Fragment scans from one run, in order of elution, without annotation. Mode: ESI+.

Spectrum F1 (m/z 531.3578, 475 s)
531.364 100%
529.404 22%
195.094 8%
338.274 6%
234.163 6%
337.285 5%
228.154 4%
309.229 4%
528.680 4%
529.318 3%
462.285 3%
311.290 3%
471.337 3%
185.892 3%

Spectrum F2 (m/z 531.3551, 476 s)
529.407 100%
195.093 12%
529.518 8%
97.100 7%
193.140 7%
359.255 6%
529.344 6%
528.393 6%
457.341 6%
251.147 5%
312.299 5%
338.985 5%
131.104 5%
311.289 5%

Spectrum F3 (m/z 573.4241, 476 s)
571.413 100%
543.379 51%
570.456 48%
282.912 43%
311.284 36%
117.096 36%
570.395 34%
415.138 32%
186.055 32%
541.427 31%
376.250 29%
456.167 28%
327.204 28%
223.105 27%

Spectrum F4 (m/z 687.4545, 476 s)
687.460 100%
685.480 41%
677.391 23%
83.078 22%
684.459 22%
341.008 21%
655.477 18%
432.281 17%
141.157 17%
305.181 15%
473.258 15%
685.349 15%
221.131 15%
578.690 14%

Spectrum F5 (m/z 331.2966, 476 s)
331.300 100%
190.893 24%
75.025 21%
107.055 20%
162.901 19%
147.079 19%
273.221 18%
86.049 17%
165.087 17%
271.795 15%
295.850 14%
248.193 11%
121.074 10%
132.984 5%

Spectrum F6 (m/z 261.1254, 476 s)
261.129 100%
173.987 11%
243.881 7%
254.905 7%

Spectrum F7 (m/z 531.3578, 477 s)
529.405 100%
531.362 83%
529.482 8%
332.187 6%
252.135 6%
359.245 6%
338.272 6%
342.772 5%
199.139 5%
493.041 4%
521.820 4%
308.899 4%
337.273 4%
322.239 3%

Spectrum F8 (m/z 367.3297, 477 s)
367.335 100%
147.114 44%
133.102 29%
95.084 19%
157.106 15%
149.128 15%
365.282 15%
159.118 15%
137.131 13%
161.135 13%
107.085 12%
168.182 12%
117.067 11%
148.111 11%

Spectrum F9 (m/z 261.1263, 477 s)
261.128 100%
154.899 15%
177.108 14%
165.166 13%
181.078 11%
237.890 11%
150.132 11%
228.891 5%
245.106 4%

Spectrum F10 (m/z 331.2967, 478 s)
95.014 100%
313.296 76%
131.088 70%
107.057 69%
117.065 69%
185.891 60%
127.141 57%
147.100 55%
162.907 50%
314.287 30%
306.900 10%

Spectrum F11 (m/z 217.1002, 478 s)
217.102 100%
176.083 19%
186.083 15%
194.951 15%

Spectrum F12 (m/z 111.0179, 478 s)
88.004 100%
107.011 84%
109.016 79%
106.013 59%
74.929 43%

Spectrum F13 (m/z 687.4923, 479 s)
687.499 100%
684.926 8%
684.417 7%
674.411 7%
207.104 6%
534.729 6%
239.162 6%
171.133 5%
337.304 5%
320.903 5%
283.184 4%
492.734 4%
682.607 4%
500.332 4%

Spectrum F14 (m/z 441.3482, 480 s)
107.967 100%
171.137 83%
162.906 79%
332.180 79%
273.068 76%
342.324 76%
439.304 69%
180.914 40%

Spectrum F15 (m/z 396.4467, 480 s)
396.452 100%
214.252 13%
96.083 7%
228.268 7%
239.176 6%
189.011 6%
308.873 5%
190.049 5%
356.261 5%
268.097 5%
226.248 5%
240.107 4%
368.191 4%
161.131 4%

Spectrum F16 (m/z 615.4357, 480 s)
613.428 100%
383.363 67%
133.087 56%
533.271 55%
613.300 52%
207.015 49%
417.256 48%
177.107 45%
341.198 42%
218.942 42%
362.835 40%
327.034 39%
557.514 38%
587.404 38%

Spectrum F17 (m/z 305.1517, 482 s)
305.156 100%
215.181 13%
247.235 12%
269.031 12%
253.903 10%
196.865 9%
210.086 9%
165.056 8%
211.961 7%
212.235 2%
158.959 2%

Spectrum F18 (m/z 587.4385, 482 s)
564.318 100%
585.425 80%
423.316 68%
585.269 67%
585.392 67%
227.175 66%
175.081 53%
552.053 51%
253.151 49%
199.172 47%
383.752 44%
542.739 40%
550.594 28%
486.559 14%

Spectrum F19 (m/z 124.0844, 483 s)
124.086 100%
105.953 3%

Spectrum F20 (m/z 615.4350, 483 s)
615.443 100%
140.071 4%
381.822 4%
335.169 4%
474.392 4%
184.883 4%
139.043 3%
411.004 3%
612.393 3%
117.085 2%
538.977 2%
591.973 2%
612.885 2%
133.036 2%

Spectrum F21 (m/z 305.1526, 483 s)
305.156 100%
303.139 11%
292.070 2%

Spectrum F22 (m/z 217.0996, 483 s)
217.103 100%
198.189 16%

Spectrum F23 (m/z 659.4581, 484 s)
309.279 100%
656.418 99%
655.931 71%
157.082 70%
423.317 68%
638.639 57%
303.295 55%
311.885 53%
466.374 50%
480.979 46%
645.408 45%
532.352 44%
631.073 42%
602.336 41%

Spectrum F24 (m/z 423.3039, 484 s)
282.269 100%
395.236 91%
240.920 84%
318.271 62%
183.070 59%
320.864 58%
421.230 58%
254.287 57%
421.208 56%
396.233 51%
421.321 49%
162.998 26%
396.837 19%
314.982 17%

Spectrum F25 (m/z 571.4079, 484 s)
527.988 100%
272.865 81%
325.896 77%
501.053 67%
488.811 65%
569.450 64%
411.952 61%
171.138 60%
297.144 60%
540.493 60%
190.054 59%
523.397 59%
520.779 58%
568.408 56%

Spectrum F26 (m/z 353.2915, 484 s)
331.306 100%
99.071 65%
117.070 45%
239.270 44%
351.284 42%
149.100 32%
349.318 32%
221.226 21%
263.050 11%

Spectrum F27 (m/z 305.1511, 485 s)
176.863 100%
236.908 75%
227.032 69%
258.899 65%
221.141 64%
303.137 63%
250.856 57%
281.906 55%
232.873 46%
261.885 43%
163.919 39%

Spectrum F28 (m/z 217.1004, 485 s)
192.966 100%

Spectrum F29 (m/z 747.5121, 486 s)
745.508 100%
647.440 16%
648.387 10%
439.252 9%
648.458 8%
744.530 8%
715.492 7%
220.068 7%
463.241 7%
735.459 7%
743.528 6%
698.795 6%
613.478 6%
309.283 6%

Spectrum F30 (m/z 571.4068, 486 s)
569.407 100%
219.144 73%
539.688 73%
497.321 71%
527.987 69%
337.305 66%
173.139 63%
262.120 55%
416.719 51%
218.830 50%
175.093 49%
569.861 48%
261.124 42%
314.221 42%

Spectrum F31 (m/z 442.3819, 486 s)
298.273 100%
270.238 34%
242.214 22%
316.281 22%
425.382 20%
423.318 18%
310.308 16%
268.198 13%
225.083 13%
161.135 13%
184.893 12%
375.817 12%
299.279 11%
284.848 11%

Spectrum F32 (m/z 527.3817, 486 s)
527.388 100%
328.032 37%
525.376 35%
491.295 34%
463.759 28%
523.955 28%
389.860 25%
524.405 24%
329.303 23%
197.218 22%
252.875 22%
296.831 22%
525.717 21%
265.250 20%

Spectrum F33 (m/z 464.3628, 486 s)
464.368 100%
298.273 54%
441.327 40%
217.150 21%
268.964 19%
299.057 17%
242.217 16%
299.277 15%
279.152 13%
214.180 11%
409.376 10%
437.278 10%
299.013 8%
315.964 6%

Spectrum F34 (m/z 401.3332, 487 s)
383.314 100%
173.102 97%
190.168 85%
225.136 85%
135.112 79%
233.232 79%
377.264 78%
151.091 77%
309.254 76%
161.135 71%
253.202 71%
199.147 69%
399.313 58%
312.289 54%

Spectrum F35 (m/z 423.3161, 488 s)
133.084 100%
353.810 79%
120.040 74%
214.266 69%
400.224 65%
421.251 64%
405.325 63%
201.044 58%
394.782 57%
395.225 48%
333.793 45%
377.216 45%
420.754 41%
263.216 39%

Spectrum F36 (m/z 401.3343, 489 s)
383.325 100%
121.106 85%
176.118 80%
352.795 69%
171.115 69%
135.128 64%
121.031 62%
133.125 59%
175.148 54%
205.159 54%
227.183 52%
384.331 48%
239.176 45%
365.317 44%

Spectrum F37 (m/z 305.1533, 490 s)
305.157 100%
103.077 8%
258.905 6%
181.914 5%
263.892 5%
148.963 5%
285.281 5%
97.098 4%
286.273 3%
253.909 1%
292.855 1%

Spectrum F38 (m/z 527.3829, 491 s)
228.162 100%
296.816 88%
243.116 87%
375.199 84%
373.807 81%
445.289 72%
188.874 71%
245.172 69%
510.456 69%
283.257 67%
507.425 67%
183.045 63%
312.300 62%
493.398 56%

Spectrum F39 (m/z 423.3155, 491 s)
423.320 100%
421.327 13%
197.041 9%
341.188 7%
349.722 6%
405.982 5%
229.050 5%
286.817 4%
398.235 4%
397.232 4%
381.203 4%
400.229 3%

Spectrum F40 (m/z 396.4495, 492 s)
396.455 100%
169.107 5%
284.820 4%
323.285 4%
369.195 3%
355.805 3%
231.249 1%
362.848 1%

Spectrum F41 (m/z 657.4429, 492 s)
657.452 100%
559.383 21%
560.370 9%
309.284 8%
655.444 8%
209.009 7%
596.434 7%
602.832 6%
655.496 6%
633.961 6%
495.397 6%
626.367 6%
362.827 6%
200.166 5%

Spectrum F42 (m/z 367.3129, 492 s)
367.316 100%
175.143 18%
117.090 16%
348.862 14%
365.291 9%
240.913 9%
250.852 6%
324.322 4%

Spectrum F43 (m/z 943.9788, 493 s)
943.976 100%
207.141 38%
366.276 24%
393.039 23%
790.614 22%
171.132 21%
843.569 19%
484.983 19%
163.079 18%
344.847 17%
689.549 16%
437.243 15%
544.306 15%
783.559 15%

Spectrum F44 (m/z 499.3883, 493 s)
499.391 100%
419.368 9%
337.132 9%
316.826 8%
485.335 7%
455.337 7%
497.288 7%
284.815 7%
360.813 7%
184.868 7%
346.784 6%
497.356 6%
237.040 5%
313.266 5%

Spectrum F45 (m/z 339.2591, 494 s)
339.264 100%
337.264 6%
294.131 5%
200.242 5%
300.835 5%
212.068 5%
237.816 4%
337.099 3%
297.312 2%
321.363 1%
182.860 1%

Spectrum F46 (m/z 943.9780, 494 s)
943.992 100%
835.434 23%
939.705 16%
779.481 15%
598.398 14%
860.524 14%
903.511 13%
533.360 13%
307.260 12%
426.804 12%
906.456 12%
754.799 11%
261.046 11%
334.174 11%

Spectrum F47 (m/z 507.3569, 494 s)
507.364 100%
158.971 23%
161.024 21%
284.811 21%
313.264 21%
365.258 21%
230.925 20%
195.101 19%
239.240 19%
444.817 19%
171.136 15%
362.824 12%
491.423 11%
411.338 10%

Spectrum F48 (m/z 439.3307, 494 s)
439.336 100%
162.902 28%
437.224 23%
255.043 16%
314.082 14%
244.041 14%
302.820 11%
381.393 11%
383.162 10%
394.410 10%
437.328 9%
335.781 5%

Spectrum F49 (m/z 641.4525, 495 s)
641.455 100%
639.396 26%
171.147 26%
313.272 26%
606.716 18%
238.168 17%
628.986 16%
386.798 16%
639.896 16%
401.368 15%
273.133 15%
563.357 15%
574.403 14%
639.447 14%

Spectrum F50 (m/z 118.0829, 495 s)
118.085 100%
118.519 20%

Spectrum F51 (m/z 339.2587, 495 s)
337.097 100%
218.847 89%
200.238 85%
337.216 83%
337.242 79%
322.820 43%
210.894 42%
211.775 29%

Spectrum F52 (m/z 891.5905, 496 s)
891.603 100%
189.017 7%
888.928 6%
214.154 6%
887.617 6%
233.168 5%
686.755 5%
460.302 5%
794.266 4%
888.433 4%
736.436 4%
708.527 4%
205.121 4%
724.559 4%

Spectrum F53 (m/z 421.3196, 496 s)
289.263 100%
141.022 89%
131.087 76%
384.761 76%
365.325 54%
384.331 48%
225.158 47%
401.174 44%
418.250 37%
406.111 17%

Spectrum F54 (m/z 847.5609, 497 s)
309.278 100%
828.054 84%
227.213 83%
174.035 67%
844.539 65%
255.235 63%
312.295 60%
497.358 58%
534.378 56%
843.621 56%
305.154 55%
228.209 53%
736.486 51%
243.848 47%

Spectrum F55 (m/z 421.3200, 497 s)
214.998 100%
171.142 97%
226.973 90%
303.299 85%
383.329 83%
419.255 76%
402.999 69%
358.267 62%
341.268 60%
419.791 53%
246.897 50%
337.231 48%
404.963 36%

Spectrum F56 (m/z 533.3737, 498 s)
533.381 100%
290.828 7%
229.144 6%
488.785 6%
496.861 6%
252.128 5%
395.725 5%
530.347 5%
141.166 5%
339.285 5%
195.096 4%
404.995 4%
393.282 4%
455.368 4%

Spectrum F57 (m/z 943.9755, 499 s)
532.352 100%
939.662 92%
308.801 79%
279.179 68%
733.963 68%
803.421 65%
756.815 64%
858.532 64%
926.046 63%
631.046 61%
833.524 60%
898.800 60%
226.949 56%
195.138 55%

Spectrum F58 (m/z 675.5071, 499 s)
673.485 100%
327.192 72%
573.391 72%
117.090 52%
643.444 52%
582.325 50%
643.408 49%
508.331 49%
396.945 49%
672.485 46%
641.685 40%
302.219 37%
634.580 36%
641.478 36%

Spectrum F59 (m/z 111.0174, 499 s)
101.012 100%
106.017 85%
100.011 79%

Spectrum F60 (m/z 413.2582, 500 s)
413.263 100%
411.345 25%
301.142 7%
411.478 4%
189.010 3%
362.240 3%
113.062 3%
190.900 2%
156.889 2%
302.148 1%
183.221 1%

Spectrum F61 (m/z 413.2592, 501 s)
413.265 100%
411.343 12%
301.141 3%
411.469 2%
189.011 2%
171.004 1%
356.404 1%
410.468 1%
207.024 1%
243.286 1%
149.129 1%
410.411 1%
257.092 1%
409.230 1%

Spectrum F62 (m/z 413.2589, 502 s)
301.143 100%
411.477 90%
229.267 57%
372.805 51%
410.457 49%
378.820 45%
275.086 43%
222.902 40%
242.197 38%
408.229 35%
274.815 25%
411.297 22%
411.156 16%

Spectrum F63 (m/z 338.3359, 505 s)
207.215 100%
111.081 81%
333.924 70%
321.316 58%
322.317 37%

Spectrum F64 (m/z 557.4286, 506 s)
557.435 100%
181.911 11%
284.807 9%
239.101 8%
418.980 8%
512.866 8%
342.778 8%
191.899 7%
178.903 7%
289.228 6%
555.382 6%
279.833 5%
480.430 4%
370.081 4%

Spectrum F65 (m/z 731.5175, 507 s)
728.579 100%
729.590 79%
311.287 77%
728.537 75%
131.068 59%
309.280 58%
710.452 54%
99.084 52%
231.164 50%
377.206 50%
201.869 48%
250.037 47%
133.085 46%
303.105 46%

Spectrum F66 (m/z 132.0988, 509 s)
132.099 100%
86.096 35%
110.015 32%
111.018 27%
91.010 18%
126.121 13%
101.122 7%
100.059 5%

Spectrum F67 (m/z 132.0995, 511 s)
132.100 100%
86.096 23%
115.961 22%
88.005 15%
116.966 12%
120.024 11%
126.964 9%
114.055 8%
128.959 7%

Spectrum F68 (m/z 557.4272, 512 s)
171.140 100%
477.278 90%
80.945 66%
166.098 63%
388.813 60%
397.800 59%
540.374 56%
284.819 55%
539.743 55%
198.992 54%
555.414 52%
555.536 48%
487.741 44%
351.841 40%

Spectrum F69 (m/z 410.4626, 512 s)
353.862 100%
287.052 54%
190.900 48%
107.964 42%
229.071 42%
340.091 39%
357.060 38%
393.137 35%

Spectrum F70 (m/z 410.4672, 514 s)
410.468 100%
314.076 8%
242.880 8%
228.263 7%
115.109 7%
408.375 7%
336.891 6%
359.297 6%
363.357 6%
274.132 3%
408.887 2%

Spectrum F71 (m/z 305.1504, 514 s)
305.154 100%
198.090 9%
224.210 8%
243.882 8%
176.974 7%
265.877 7%
263.894 5%

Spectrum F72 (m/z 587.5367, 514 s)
152.044 100%
394.053 99%
516.336 87%
371.134 83%
212.152 81%
297.241 77%
80.947 72%
209.150 71%
226.112 71%
542.950 67%
421.241 61%
447.255 58%
585.400 51%
561.996 44%

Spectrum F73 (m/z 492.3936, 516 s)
326.311 100%
489.813 94%
270.239 78%
242.218 68%
318.791 66%
242.086 57%
432.365 57%
299.270 47%
342.994 45%
489.322 43%
408.290 39%
477.294 34%
489.353 33%
324.948 32%

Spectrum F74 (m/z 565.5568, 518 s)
310.308 100%
282.276 84%
309.327 39%
299.302 28%
281.296 26%
311.314 19%
327.335 17%
283.281 14%
417.204 10%
563.385 9%
159.070 8%
275.202 7%
177.072 7%
331.134 6%

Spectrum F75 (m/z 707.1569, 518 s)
621.003 100%
233.170 89%
262.193 86%
430.087 75%
623.754 73%
675.218 72%
703.824 72%
140.065 71%
249.156 65%
567.415 64%
133.081 59%
510.563 58%
514.345 58%
618.752 58%

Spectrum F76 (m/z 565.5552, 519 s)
310.309 100%
282.279 83%
309.324 33%
311.316 27%
299.310 23%
281.291 18%
283.285 18%
327.336 17%
300.311 11%
312.317 9%
204.049 7%
164.905 7%
300.290 7%
311.223 6%

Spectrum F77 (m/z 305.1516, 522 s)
270.923 100%
281.896 90%
223.864 89%
245.878 80%
244.885 45%
263.887 45%
180.068 12%

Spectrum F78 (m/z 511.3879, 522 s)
511.395 100%
280.866 19%
467.969 15%
158.958 14%
171.134 14%
344.811 13%
208.903 13%
509.029 12%
381.804 11%
439.846 11%
424.699 10%
359.212 9%
191.895 9%
181.074 8%

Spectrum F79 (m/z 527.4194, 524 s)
525.409 100%
190.900 48%
273.170 32%
253.178 30%
185.884 30%
208.910 29%
522.283 27%
357.223 24%
489.013 24%
448.287 23%
280.819 23%
400.746 23%
487.311 22%
339.286 21%

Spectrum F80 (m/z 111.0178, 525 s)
109.224 100%

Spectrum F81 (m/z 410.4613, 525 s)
242.282 100%
240.888 64%
184.887 46%
393.320 44%
350.114 42%
390.003 32%
162.904 16%

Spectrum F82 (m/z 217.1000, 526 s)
174.103 100%
158.092 75%
192.965 42%

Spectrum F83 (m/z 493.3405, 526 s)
327.261 100%
490.309 79%
160.095 74%
383.837 70%
101.073 68%
351.250 60%
388.147 60%
171.018 56%
349.216 54%
491.812 53%

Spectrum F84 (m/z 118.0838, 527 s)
118.086 100%
118.328 6%

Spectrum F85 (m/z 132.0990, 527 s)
132.099 100%
86.095 78%
99.509 59%
91.502 41%
109.513 38%
112.012 34%
127.684 6%
108.518 5%

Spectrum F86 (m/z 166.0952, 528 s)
166.095 100%
124.090 62%
149.070 20%
150.052 16%

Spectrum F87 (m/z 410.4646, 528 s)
272.967 100%
111.117 58%
201.109 56%
344.882 55%
191.080 52%
407.296 50%
118.952 15%

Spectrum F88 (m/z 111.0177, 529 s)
101.065 100%
97.953 94%
98.964 82%

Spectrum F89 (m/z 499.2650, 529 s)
284.817 100%
184.887 81%
158.963 71%
310.140 68%
297.127 66%
285.826 60%
304.827 60%
358.843 56%
464.723 55%
278.847 50%
188.943 49%
280.845 40%
483.698 38%
313.947 37%

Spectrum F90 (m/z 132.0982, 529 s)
118.964 100%
120.006 79%
114.951 51%
101.066 20%

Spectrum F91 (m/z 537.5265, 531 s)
282.277 100%
299.303 33%
300.303 16%
281.297 15%
283.283 13%
343.228 5%
282.814 4%
503.372 4%
291.271 3%
419.211 3%
369.775 3%
517.376 3%
535.571 3%

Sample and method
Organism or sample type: Homo sapiens
MS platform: maXis
This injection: clinical group: healthy; method: C18 reverse phase, ESI positive, maXis; extract: ethanol-water 1:1; material: facial skin swab
Data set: Shiseido skin samples
Tags: skin, beauty products
